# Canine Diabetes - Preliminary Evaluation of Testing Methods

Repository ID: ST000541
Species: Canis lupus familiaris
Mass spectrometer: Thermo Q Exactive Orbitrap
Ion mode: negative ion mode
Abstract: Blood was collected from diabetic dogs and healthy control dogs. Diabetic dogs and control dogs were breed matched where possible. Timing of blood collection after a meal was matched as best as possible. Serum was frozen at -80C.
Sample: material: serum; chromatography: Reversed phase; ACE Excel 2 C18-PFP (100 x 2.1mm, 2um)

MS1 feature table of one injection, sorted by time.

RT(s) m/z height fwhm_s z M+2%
845 824.5447 2.7e5 116 - -
845 554.3460 2.2e5 3 1 4
846 92.0066 2.2e5 7 - -
846 116.8950 1.0e5 12 - -
847 99.9254 2.9e5 23 - -
847 112.9986 1.2e5 24 - -
847 116.9621 1.2e5 2 - -
847 247.1701 7.7e4 2 - -
848 299.2589 1.3e5 3 - -
848 116.8948 1.1e5 2 - -
849 848.5449 1.6e5 85 - -
849 361.2051 1.5e5 2 1 -
849 116.9623 1.1e5 2 1 -
849 120.9965 8.7e4 2 - -
850 116.8956 1.1e5 6 - -
851 748.5694 1.2e5 116 - -
851 116.9600 7.7e4 2 - -
851 745.5504 1.4e5 40 - -
851 271.2278 8.7e4 2 - -
853 199.8508 1.3e5 139 - -
853 99.9254 3.0e5 4 - -
855 747.5658 2.3e5 129 - -
855 117.0606 8.0e4 2 - -
855 825.5481 1.4e5 112 - -
855 299.2589 2.7e5 2 1 -
855 150.9163 6.7e4 216 - -
856 116.9620 1.2e5 6 - -
857 480.3095 1.2e5 3 1 -
857 99.9254 3.1e5 6 - -
857 738.5062 7.2e4 41 - -
858 116.8947 1.2e5 6 - -
859 293.1787 1.5e5 11 1 -
859 102.9325 1.8e5 61 - -
859 116.9618 1.2e5 3 - -
859 325.1841 2.9e5 32 - -
859 509.1241 1.1e5 51 - -
860 299.2590 3.5e5 2 1 -
860 849.5479 9.3e4 67 - -
861 99.9254 2.7e5 2 - -
862 92.0250 2.8e5 31 - -
864 116.8946 1.3e5 7 - -
867 636.3493 7.2e4 5 1 -
867 99.9254 3.0e5 18 - -
867 640.2924 1.3e5 4 1 16
869 580.2349 7.6e4 3 - -
869 116.7955 6.8e4 2 - -
870 117.0624 7.1e4 1 - -
872 803.5639 4.5e5 115 - -
872 870.5474 7.4e4 52 - -
873 829.5781 2.0e5 113 - -
874 98.9389 2.1e5 79 - -
875 92.0250 3.3e5 10 - -
876 112.9986 1.0e5 22 - -
876 90.0094 7.0e4 2 - -
878 642.2958 1.3e5 5 1 -
878 560.3305 1.3e5 5 - -
878 708.2800 1.2e5 5 1 20
879 716.2924 8.6e4 5 1 58
879 636.3493 5.0e5 5 1 -
879 558.3332 4.0e5 5 1 -
879 508.3348 1.3e5 4 1 -
879 203.9391 8.1e4 5 - -
879 90.0093 6.9e4 1 - -
881 92.0250 3.7e5 5 - -
882 116.9636 1.1e5 6 - -
883 299.2589 1.2e5 3 1 -
884 699.9788 3.1e5 2 1 73
884 554.0467 2.8e5 2 1 61
884 590.0245 1.6e5 2 1 107
884 668.0403 1.1e5 2 1 68
884 600.0531 6.2e5 2 1 64
884 691.9501 7.7e4 2 1 38
884 604.0487 7.5e4 2 1 -
884 671.9840 1.7e5 2 1 82
885 538.1270 7.3e4 86 - -
886 90.0093 1.6e5 1 - -
887 155.0363 6.9e4 1 - -
888 99.9254 2.9e5 9 - -
888 102.9327 1.6e5 2 - -
888 764.5227 9.1e4 38 1 -
889 240.0594 1.1e5 3 - -
889 239.0594 5.8e5 3 - -
889 165.0406 1.7e5 4 - -
889 223.0280 6.7e4 3 - -
889 92.0066 2.2e5 153 - -
890 345.1857 7.7e4 2 1 -
892 830.5868 1.1e5 97 - -
892 339.1996 1.0e5 22 - -
892 117.0603 8.3e4 2 - -
892 900.5004 8.1e4 52 1 -
893 99.9254 3.1e5 2 - -
893 838.6007 7.4e4 106 - -
893 828.5732 5.2e5 110 - -
893 832.6069 1.1e5 89 - -
894 805.5762 8.2e4 71 - -
894 898.4904 1.6e5 65 - -
894 98.9389 1.9e5 6 - -
894 116.8947 1.5e5 44 - -
895 99.9254 2.9e5 2 - -
895 90.0093 1.4e5 3 - -
897 804.5706 2.1e5 106 - -
897 297.2432 7.6e4 2 - -
898 90.0093 1.4e5 1 - -
899 197.8079 7.4e4 11 - -
899 99.9254 3.2e5 5 - -
900 874.4892 9.7e4 99 - -
900 827.5639 6.4e5 93 - -
902 90.0093 1.6e5 1 - -
903 875.5655 9.6e4 34 - -
903 98.9389 1.8e5 4 - -
903 99.9254 3.0e5 3 - -
904 899.4935 1.1e5 62 - -
904 148.0516 2.6e5 3 - -
904 123.0564 1.4e5 25 - -
904 155.0363 9.5e4 3 - -
904 169.0519 7.9e4 2 - -
904 210.0784 7.4e4 2 - -
904 187.0623 7.1e4 3 - -
904 113.0354 7.1e4 3 - -
905 297.2433 8.4e4 2 - -
905 90.0093 2.5e5 1 - -
905 104.0252 2.0e5 2 - -
905 138.0671 1.3e5 5 - -
905 198.0784 9.9e4 3 - -
905 121.0406 8.2e4 3 - -
905 160.0628 7.1e4 3 - -
905 170.0471 6.9e4 2 - -
905 97.0405 6.9e4 3 - -
905 271.2277 1.8e5 3 1 -
907 90.0094 1.4e5 1 - -
908 894.5482 9.0e4 58 1 -
908 184.0628 7.9e4 1 - -
909 155.0364 7.8e4 1 - -
909 98.9389 2.0e5 17 - -
912 874.5620 1.6e5 45 - -
912 853.5793 3.5e5 143 - -
913 116.7949 7.0e4 1 - -
913 117.0602 7.9e4 2 - -
913 99.9254 3.1e5 11 - -
913 116.8951 1.5e5 14 - -
914 198.0783 9.7e4 5 - -
914 162.0673 8.1e4 6 - -
914 187.0624 7.2e4 3 - -
914 160.0516 7.1e4 4 - -
914 924.5051 8.6e4 133 - -
915 169.0519 6.7e4 5 - -
915 117.0600 7.0e4 2 - -
919 99.9253 3.0e5 4 - -
920 186.0784 1.6e5 5 - -
920 175.0624 1.5e5 3 - -
920 184.0627 1.2e5 3 - -
920 120.0203 1.0e5 5 - -
920 189.0780 8.0e4 6 - -
920 170.0471 8.0e4 3 - -
920 141.0207 7.8e4 2 - -
920 140.0467 7.4e4 6 - -
920 196.0628 7.0e4 2 - -
920 202.0733 6.8e4 5 - -
920 177.0781 8.5e4 3 - -
920 173.0829 7.2e4 5 - -
921 116.8949 1.5e5 19 - -
922 91.0297 1.7e5 17 - -
922 90.0093 1.7e5 2 - -
922 104.0252 1.5e5 2 - -
922 95.0248 1.0e5 3 - -
922 155.0363 9.4e4 3 - -
923 117.0603 8.4e4 2 - -
924 864.5767 1.7e5 37 - -
925 184.0628 7.6e4 3 - -
925 202.0732 7.3e4 2 - -
925 187.0625 7.0e4 3 - -
925 91.0297 1.3e5 3 - -
926 220.1468 8.6e4 3 - -
927 112.9986 9.9e4 14 - -
927 99.9254 3.3e5 16 - -
927 116.8966 1.3e5 3 - -
929 116.9634 1.3e5 5 - -
929 92.0250 6.4e5 47 - -
929 136.0515 3.5e5 7 - -
929 122.0360 3.4e5 7 1 -
929 148.0516 2.2e5 7 - -
929 171.0675 1.8e5 6 - -
929 147.0674 1.5e5 7 - -
929 144.0566 8.8e4 5 - -
929 202.0732 7.7e4 3 - -
929 124.0516 2.6e5 7 - -
929 214.8593 1.4e5 140 - -
929 150.0671 1.2e5 7 - -
930 130.0410 5.7e5 7 1 7
930 163.0625 3.6e5 7 - -
930 169.0519 7.5e4 3 - -
930 194.9735 7.2e4 3 - -
930 157.0518 2.8e5 7 1 -
930 175.0624 1.2e5 6 - -
930 198.0783 9.7e4 2 - -
930 865.5804 9.0e4 33 - -
930 162.0673 6.7e4 5 - -
935 132.0566 3.8e5 1 - -
935 159.0676 2.1e5 1 - -
935 184.0627 9.8e4 1 - -
935 125.0358 9.4e4 3 - -
935 121.0406 8.5e4 1 - -
935 177.0780 8.4e4 1 - -
935 189.0780 7.7e4 1 - -
935 196.0627 7.6e4 2 - -
935 161.0832 7.2e4 1 - -
935 146.0724 6.7e4 1 - -
935 141.0206 7.1e4 1 - -
935 119.9330 6.9e4 141 - -
937 116.8949 1.6e5 22 - -
938 131.0363 6.1e5 7 1 -
938 116.9634 1.4e5 3 - -
938 164.0466 9.1e4 5 - -
939 90.0093 2.3e5 2 - -
939 91.0297 1.9e5 13 - -
939 149.0466 1.6e5 14 - -
939 119.0362 1.2e5 61 - -
939 82.0293 9.1e4 5 - -
939 117.0600 7.3e4 2 - -
939 116.7954 8.3e4 2 - -
940 314.0789 8.0e4 4 - -
940 240.0597 9.4e4 4 - -
940 239.0594 5.8e5 3 - -
940 581.1401 9.4e4 3 - -
940 80.0249 9.0e4 3 - -
940 241.0560 6.9e4 3 - -
940 313.0783 2.8e5 5 - -
941 99.9254 3.1e5 6 - -
941 134.0724 1.1e5 1 - -
941 202.0734 6.9e4 1 - -
942 116.9617 1.6e5 98 - -
942 286.8409 8.4e4 72 1 -
943 217.8537 3.0e5 142 - -
944 256.8462 4.3e5 140 - -
944 220.8489 1.6e5 144 - -
944 327.2328 1.3e5 3 1 -
944 90.0093 2.4e5 1 - -
944 104.0252 1.7e5 1 - -
944 97.0406 6.8e4 3 - -
945 257.8453 1.1e5 94 - -
947 205.9661 2.1e5 21 - -
947 186.0784 1.7e5 1 - -
947 172.0628 1.3e5 2 - -
947 177.0783 8.2e4 1 - -
947 189.0780 7.6e4 1 - -
947 135.0678 7.2e4 2 - -
947 108.0567 7.1e4 2 - -
947 169.0519 7.1e4 2 - -
947 160.0516 6.9e4 1 - -
947 155.8656 1.4e5 71 - -
948 99.9254 3.2e5 7 - -
948 138.8904 1.4e5 59 - -
949 116.9636 1.3e5 9 - -
949 118.0409 2.7e5 2 - -
949 134.0360 2.6e5 3 - -
949 155.0364 9.7e4 3 - -
949 144.0566 7.9e4 3 - -
949 194.9736 7.7e4 2 - -
949 187.0624 7.0e4 2 - -
949 112.9987 9.9e4 6 - -
951 155.0363 9.2e4 3 - -
951 262.9112 7.5e4 51 - -
952 90.0094 2.2e5 2 - -
952 104.0252 2.0e5 2 - -
952 97.0406 7.0e4 3 - -
952 108.0567 6.9e4 1 - -
953 99.9254 3.4e5 3 - -
953 132.9002 3.3e5 38 - -
954 92.0250 3.1e5 1 - -
954 137.8918 2.3e5 38 - -
954 90.0094 1.6e5 2 - -
954 171.8314 1.0e5 43 - -
955 198.0783 6.9e4 1 - -
955 403.1416 9.1e4 3 - -
955 99.9254 3.4e5 16 - -
955 118.9235 2.5e5 2 - -
955 353.1423 2.3e5 2 1 -
955 253.2171 1.5e5 3 1 -
956 401.1475 2.3e5 3 - -
956 194.9057 2.7e5 136 - -
956 252.9032 9.4e4 120 - -
957 141.0207 7.3e4 1 - -
958 186.0784 1.4e5 3 - -
958 144.0565 9.6e4 2 - -
958 198.0783 8.3e4 3 - -
958 184.0627 8.2e4 3 - -
958 159.0675 1.4e5 4 - -
958 371.2198 9.4e4 3 - -
958 451.1638 7.9e4 3 1 49
959 116.8953 1.5e5 19 - -
960 153.8684 2.0e5 15 - -
960 328.9036 7.3e4 43 - -
963 90.0093 1.8e5 2 - -
963 104.0251 1.3e5 3 - -
963 184.0628 7.7e4 2 - -
964 218.8532 4.1e5 147 - -
964 112.9985 9.5e4 3 - -
965 174.8634 1.3e5 93 - -
966 189.0781 8.0e4 1 - -
966 121.0406 7.8e4 1 - -
966 202.0733 7.7e4 1 - -
966 177.0781 7.4e4 2 - -
966 135.0677 7.3e4 2 - -
968 202.0733 8.8e4 1 - -
968 82.0294 8.2e4 3 - -
968 107.0441 4.6e5 3 - -
968 120.0566 4.4e5 3 1 -
968 122.0360 4.3e5 3 - -
968 132.0567 3.7e5 3 - -
968 163.0625 3.7e5 3 - -
968 136.0515 3.7e5 3 1 -
968 157.0518 3.4e5 3 - -
968 118.0409 3.2e5 1 - -
968 117.0204 3.1e5 3 - -
968 124.0516 3.0e5 3 - -
968 134.0360 2.8e5 3 - -
968 121.0520 2.5e5 3 - -
968 148.0516 2.5e5 2 - -
968 186.0784 2.1e5 1 - -
968 159.0675 2.0e5 3 - -
968 171.0675 1.8e5 3 - -
968 107.0250 1.8e5 3 - -
968 147.0675 1.7e5 3 - -
968 172.0629 1.6e5 1 - -
968 184.0628 1.4e5 1 - -
968 134.0723 1.3e5 1 - -
968 175.0624 1.3e5 1 - -
968 150.0671 1.3e5 1 - -
968 198.0782 1.3e5 1 - -
968 177.0780 1.1e5 1 - -
968 144.0566 9.6e4 3 - -
968 121.0405 9.5e4 1 - -
968 141.0206 9.0e4 1 - -
968 140.0467 8.2e4 1 - -
968 196.0627 8.1e4 1 - -
968 164.0466 8.0e4 3 - -
968 187.0624 8.0e4 1 - -
968 170.0472 7.9e4 1 - -
968 182.0473 7.9e4 1 - -
968 189.0780 7.7e4 1 - -
968 162.0673 7.4e4 3 - -
968 135.0676 7.1e4 1 - -
968 173.0467 6.9e4 3 - -
968 173.0829 6.9e4 3 - -
968 160.0627 6.8e4 3 - -
968 213.0893 6.8e4 1 - -
968 169.0518 6.7e4 3 - -
968 161.0831 6.7e4 4 - -
968 210.0783 6.7e4 1 - -
970 91.0297 1.7e5 17 - -
970 92.0250 6.0e5 25 - -
970 112.9988 7.7e4 2 - -
972 105.0455 1.1e5 15 - -
972 170.0472 7.6e4 2 - -
972 156.0566 7.0e4 3 - -
973 427.1633 3.3e5 4 1 40
973 102.9325 2.2e5 109 - -
973 90.0093 2.0e5 1 - -
973 104.0252 1.7e5 2 - -
973 120.0566 5.2e5 2 1 -
973 122.0360 5.1e5 3 - -
973 163.0625 4.6e5 3 1 -
973 132.0567 4.4e5 3 1 -
973 136.0515 4.2e5 2 - -
973 110.0359 4.0e5 5 - -
973 157.0518 3.5e5 3 1 -
973 134.0360 3.5e5 3 - -
973 133.0520 3.4e5 3 - -
973 121.0520 2.9e5 3 - -
973 159.0675 2.8e5 2 - -
973 148.0516 2.7e5 3 - -
973 123.9020 2.5e5 11 - -
973 171.0675 2.3e5 2 1 -
973 186.0784 2.3e5 2 - -
973 108.0202 2.2e5 3 - -
973 149.0466 2.2e5 3 - -
973 107.0250 1.9e5 3 - -
973 175.0625 1.9e5 2 - -
973 147.0674 1.8e5 3 - -
973 172.0629 1.7e5 3 - -
973 125.8999 1.7e5 5 - -
973 150.0671 1.6e5 3 - -
973 202.0733 1.3e5 1 - -
973 184.0628 1.3e5 2 - -
973 155.0363 1.3e5 3 - -
973 198.0784 1.1e5 2 - -
973 125.0358 1.1e5 3 - -
973 120.0203 1.1e5 3 - -
973 161.0831 1.1e5 2 - -
973 158.0471 1.1e5 3 - -
973 144.0566 1.0e5 3 - -
973 160.0628 9.9e4 2 - -
973 177.0781 9.8e4 2 - -
973 164.0465 9.8e4 3 - -
973 187.0624 9.7e4 2 - -
973 173.0829 9.5e4 3 - -
973 191.0573 9.2e4 3 - -
973 173.0467 9.0e4 3 - -
973 189.0781 8.8e4 3 - -
973 121.0406 8.7e4 3 - -
